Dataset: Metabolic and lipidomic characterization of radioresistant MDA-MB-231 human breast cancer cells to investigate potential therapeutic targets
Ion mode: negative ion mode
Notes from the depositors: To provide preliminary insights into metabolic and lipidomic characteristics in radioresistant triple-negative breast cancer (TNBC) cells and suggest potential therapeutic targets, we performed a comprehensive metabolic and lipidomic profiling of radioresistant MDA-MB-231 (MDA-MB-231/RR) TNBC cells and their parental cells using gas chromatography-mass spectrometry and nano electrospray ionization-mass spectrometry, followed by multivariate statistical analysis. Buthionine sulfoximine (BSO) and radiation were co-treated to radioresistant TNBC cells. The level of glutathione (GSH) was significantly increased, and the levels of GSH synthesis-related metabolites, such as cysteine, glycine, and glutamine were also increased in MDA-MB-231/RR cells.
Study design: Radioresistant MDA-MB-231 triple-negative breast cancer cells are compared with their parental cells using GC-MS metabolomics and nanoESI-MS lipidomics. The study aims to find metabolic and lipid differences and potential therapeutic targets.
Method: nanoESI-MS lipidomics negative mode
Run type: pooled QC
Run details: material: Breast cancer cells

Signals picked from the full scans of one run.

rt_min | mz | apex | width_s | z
1.81 | 785.5 | 9.0e3 | 5 | -
1.81 | 535.4 | 8.1e3 | 1 | -
1.82 | 537.0 | 1.4e4 | 6 | -
1.82 | 759.8 | 6.5e3 | 3 | -
1.83 | 584.6 | 1.3e4 | 5 | 1
1.83 | 558.8 | 6.7e3 | 8 | -
1.83 | 785.7 | 8.1e3 | 1 | -
1.83 | 586.1 | 7.9e3 | 10 | -
1.83 | 585.1 | 1.2e4 | 1 | -
1.83 | 536.3 | 6.3e3 | 2 | -
1.84 | 564.2 | 1.2e4 | 7 | -
1.84 | 885.6 | 7.2e3 | 4 | -
1.84 | 562.3 | 6.3e3 | 1 | -
1.85 | 594.2 | 9.1e3 | 4 | -
1.85 | 789.0 | 6.2e3 | 4 | -
1.85 | 586.8 | 8.7e3 | 9 | -
1.85 | 537.0 | 1.4e4 | 4 | 1
1.85 | 760.3 | 7.1e3 | 13 | -
1.86 | 584.9 | 1.4e4 | 5 | -
1.86 | 608.8 | 6.3e3 | 4 | -
1.86 | 577.9 | 6.2e3 | 2 | -
1.86 | 785.7 | 1.0e4 | 7 | -
1.87 | 788.0 | 8.9e3 | 1 | -
1.87 | 585.2 | 1.3e4 | 3 | 1
1.87 | 594.1 | 1.0e4 | 8 | 1
1.88 | 561.0 | 9.0e3 | 1 | -
1.88 | 566.1 | 7.5e3 | 7 | 1
1.88 | 616.0 | 6.3e3 | 7 | 1
1.88 | 786.9 | 1.1e4 | 12 | -
1.88 | 786.1 | 1.2e4 | 7 | -
1.88 | 583.4 | 6.0e3 | 10 | -
1.89 | 563.9 | 1.1e4 | 5 | -
1.89 | 566.2 | 7.6e3 | 4 | -
1.89 | 747.5 | 6.8e3 | 4 | -
1.89 | 587.2 | 7.3e3 | 2 | -
1.89 | 789.5 | 6.2e3 | 6 | -
1.89 | 885.6 | 7.6e3 | 5 | -
1.89 | 558.8 | 6.5e3 | 3 | -
1.90 | 561.7 | 6.1e3 | 4 | -
1.90 | 565.0 | 1.3e4 | 6 | -
1.91 | 584.2 | 8.8e3 | 8 | -
1.91 | 562.4 | 1.0e4 | 2 | -
1.91 | 596.3 | 6.0e3 | 5 | 1
1.92 | 534.8 | 7.2e3 | 2 | -
1.93 | 586.4 | 6.7e3 | 1 | -
1.93 | 537.0 | 1.3e4 | 5 | -
1.93 | 565.9 | 6.9e3 | 4 | -
1.94 | 565.0 | 1.2e4 | 2 | -
1.95 | 562.9 | 1.6e4 | 3 | -
1.95 | 536.8 | 1.0e4 | 1 | -
1.95 | 559.1 | 7.1e3 | 6 | -
1.96 | 787.8 | 6.9e3 | 5 | -
1.96 | 885.6 | 7.8e3 | 2 | -
1.96 | 788.6 | 7.6e3 | 2 | -
1.96 | 611.1 | 6.4e3 | 8 | -
1.97 | 747.6 | 7.4e3 | 6 | -
1.97 | 536.1 | 6.2e3 | 7 | -
1.98 | 563.6 | 1.2e4 | 1 | -
1.98 | 536.3 | 6.3e3 | 4 | -
1.99 | 558.8 | 6.6e3 | 1 | -
